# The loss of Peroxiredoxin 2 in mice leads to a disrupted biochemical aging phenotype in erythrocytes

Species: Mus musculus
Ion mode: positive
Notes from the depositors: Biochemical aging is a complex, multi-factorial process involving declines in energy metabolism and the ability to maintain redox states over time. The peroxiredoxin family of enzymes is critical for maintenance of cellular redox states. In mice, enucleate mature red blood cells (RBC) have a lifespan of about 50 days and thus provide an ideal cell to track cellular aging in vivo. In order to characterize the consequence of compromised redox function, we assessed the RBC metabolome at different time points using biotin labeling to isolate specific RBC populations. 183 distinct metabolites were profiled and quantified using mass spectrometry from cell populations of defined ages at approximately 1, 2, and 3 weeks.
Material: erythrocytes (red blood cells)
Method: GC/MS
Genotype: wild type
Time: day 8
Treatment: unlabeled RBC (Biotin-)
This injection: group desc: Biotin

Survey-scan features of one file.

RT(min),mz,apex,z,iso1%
14.49,429.3,1.3e5,-,-
14.49,190.7,7.4e4,-,-
14.50,163.1,7.1e4,-,-
14.50,121.0,6.3e4,-,-
14.50,415.1,1.1e5,-,-
14.51,71.2,6.4e4,-,-
14.51,133.0,2.3e5,-,-
14.51,146.5,1.1e5,-,-
14.52,340.1,1.1e5,-,-
14.52,293.2,7.0e4,1,30
14.53,72.2,1.6e5,-,-
14.53,326.1,6.9e4,-,-
14.53,356.2,9.0e4,-,-
14.54,279.7,7.7e4,-,-
14.54,146.1,7.9e4,-,-
14.55,190.3,7.4e4,-,-
14.55,325.4,7.2e4,-,-
14.55,324.8,1.2e5,-,-
14.56,59.1,8.4e4,-,-
14.56,179.0,8.8e4,-,-
14.56,354.5,6.2e4,-,-
14.57,429.1,1.4e5,-,-
14.57,146.4,1.2e5,-,-
14.57,280.1,1.1e5,-,-
14.57,95.3,7.5e4,-,-
14.58,414.8,9.3e4,-,-
14.58,268.2,6.3e4,-,-
14.58,76.1,6.3e4,-,-
14.59,87.3,7.3e4,-,-
14.59,205.2,1.4e5,-,-
14.59,283.9,6.3e4,-,-
14.60,251.1,8.5e4,-,-
14.60,149.2,8.3e4,-,-
14.61,72.3,2.1e5,-,-
14.61,342.1,1.8e5,-,-
14.61,285.2,7.2e4,-,-
14.62,74.6,7.0e4,-,-
14.62,339.0,6.7e4,-,-
14.62,340.8,3.0e5,-,-
14.62,205.3,1.3e5,-,-
14.62,192.1,1.3e5,-,-
14.62,220.8,8.0e4,-,-
14.63,96.1,2.2e5,-,-
14.64,203.2,7.6e4,-,-
14.64,145.8,7.8e4,-,-
14.64,82.1,6.2e4,-,-
14.65,177.0,1.4e5,-,-
14.65,150.0,6.2e4,-,-
14.65,339.0,6.3e4,-,-
14.65,95.3,6.2e4,-,-
14.66,118.9,2.1e5,-,-
14.66,132.3,7.7e4,-,-
14.66,254.9,7.6e4,-,-
14.66,190.8,2.2e5,-,-
14.66,280.5,1.6e5,-,-
14.67,265.1,1.7e5,-,-
14.67,251.2,1.0e5,1,28
14.68,267.5,7.5e4,-,-
14.69,284.2,7.2e4,-,-
14.70,205.9,1.9e5,-,-
14.70,355.3,1.7e5,-,-
14.71,72.0,2.2e5,-,-
14.71,449.5,3.0e5,-,-
14.71,178.2,2.8e5,-,-
14.71,343.2,2.7e5,-,-
14.71,86.1,2.6e5,-,-
14.71,302.3,2.4e5,-,-
14.71,180.3,1.8e5,-,-
14.71,222.2,1.6e5,-,-
14.71,114.1,1.6e5,-,-
14.71,303.3,1.5e5,1,29
14.71,277.4,1.3e5,-,-
14.71,87.1,1.2e5,-,-
14.71,344.4,1.1e5,-,-
14.71,236.3,6.6e4,-,-
14.72,325.8,2.5e5,-,-
14.72,84.1,2.3e5,-,-
14.72,140.2,2.2e5,-,-
14.72,357.2,2.2e5,-,-
14.72,465.5,2.0e5,1,34
14.72,342.1,1.8e5,-,-
14.72,356.2,1.6e5,-,-
14.72,235.3,1.4e5,-,-
14.72,100.1,1.4e5,-,-
14.72,343.8,1.3e5,-,-
14.72,371.4,1.2e5,-,-
14.72,252.6,1.0e5,-,-
14.72,448.6,7.3e4,-,-
14.72,317.3,7.2e4,-,-
14.72,316.3,6.7e4,-,-
14.72,270.3,6.2e4,-,-
14.72,188.2,2.9e5,-,-
14.72,267.1,1.9e5,-,-
14.72,314.5,1.8e5,1,35
14.72,311.4,1.7e5,-,-
14.72,240.8,1.5e5,-,-
14.72,258.3,1.2e5,-,-
14.72,288.2,1.1e5,-,-
14.72,269.3,9.2e4,-,-
14.72,289.3,9.2e4,-,-
14.72,223.1,8.9e4,-,-
14.72,279.8,8.9e4,-,-
14.72,250.9,8.0e4,-,-
14.72,225.2,6.7e4,-,-
14.72,53.1,2.9e5,-,-
14.72,90.2,2.9e5,-,-
14.72,231.3,2.8e5,-,-
14.72,186.2,2.8e5,-,-
14.72,190.2,2.8e5,-,-
14.72,176.2,2.7e5,-,-
14.72,183.2,2.4e5,-,-
14.72,234.3,2.3e5,-,-
14.72,232.2,2.3e5,-,-
14.72,313.3,2.2e5,-,-
14.72,211.2,2.2e5,-,-
14.72,154.2,2.1e5,-,-
14.72,54.2,2.0e5,-,-
14.72,287.2,1.9e5,-,-
14.72,312.3,1.8e5,-,-
14.72,170.2,1.8e5,-,-
14.72,254.1,1.8e5,-,-
14.72,194.2,1.8e5,-,-
14.72,339.2,1.7e5,-,-
14.72,284.9,1.5e5,-,-
14.72,365.3,1.4e5,-,-
14.72,297.3,1.3e5,-,-
14.72,345.3,1.3e5,-,-
14.72,323.5,1.1e5,-,-
14.72,240.1,1.1e5,-,-
14.72,442.0,1.1e5,-,-
14.72,322.1,1.1e5,-,-
14.72,60.1,1.1e5,-,-
14.72,357.8,1.1e5,-,-
14.72,264.7,1.0e5,-,-
14.72,364.3,1.0e5,-,-
14.72,88.1,9.9e4,-,-
14.72,271.3,9.4e4,-,-
14.72,431.1,9.2e4,-,-
14.72,239.0,9.0e4,-,-
14.72,455.8,8.4e4,-,-
14.72,350.0,7.9e4,-,-
14.72,102.1,7.0e4,-,-
14.72,387.4,6.7e4,-,-
14.72,349.3,6.5e4,-,-
14.72,252.1,6.3e4,-,-
14.72,268.1,6.2e4,-,-
14.73,195.2,3.1e5,-,-
14.73,283.2,2.9e5,-,-
14.73,198.2,2.9e5,-,-
14.73,273.5,2.8e5,-,-
14.73,89.1,2.8e5,-,-
14.73,216.1,2.7e5,-,-
14.73,182.2,2.6e5,-,-
14.73,324.5,2.4e5,-,-
14.73,184.2,2.3e5,-,-
14.73,241.4,2.2e5,-,-
14.73,243.3,2.1e5,-,-
14.73,253.2,2.1e5,-,-
14.73,168.2,1.9e5,-,-
14.73,300.3,1.8e5,-,-
14.73,457.3,1.8e5,-,-
14.73,244.3,1.7e5,-,-
14.73,299.2,1.7e5,-,-
14.73,65.0,1.6e5,-,-
14.73,210.1,1.4e5,-,-
14.73,285.4,1.4e5,-,-
14.73,230.3,1.4e5,-,-
14.73,456.5,1.3e5,-,-
14.73,242.2,1.2e5,-,-
14.73,284.1,1.1e5,-,-
14.73,351.5,1.1e5,-,-
14.73,350.6,1.0e5,-,-
14.73,52.5,9.3e4,-,-
14.73,272.1,8.9e4,-,-
14.73,266.1,8.2e4,-,-
14.73,250.1,8.1e4,-,-
14.73,51.2,7.4e4,-,-
14.73,441.2,6.9e4,-,-
14.73,428.3,6.9e4,-,-
14.73,226.4,6.9e4,-,-
14.73,455.3,6.8e4,-,-
14.73,416.2,6.7e4,1,44
14.73,346.5,6.5e4,-,-
14.73,297.0,6.4e4,-,-
14.73,430.2,1.0e5,-,-
14.73,365.8,7.9e4,-,-
14.74,428.7,6.8e4,-,-
14.74,154.0,6.3e4,-,-
14.75,202.7,6.5e4,-,-
14.75,401.1,9.6e4,-,-
14.76,87.0,6.9e4,-,-
14.76,142.6,6.7e4,-,-
14.77,284.3,8.0e4,-,-
14.77,120.4,6.7e4,-,-
14.77,324.8,1.2e5,-,-
14.77,134.7,9.3e4,-,-
14.77,323.9,6.6e4,-,-
14.77,357.2,6.2e4,-,-
14.78,278.8,7.1e4,-,-
14.78,105.2,7.3e4,-,-
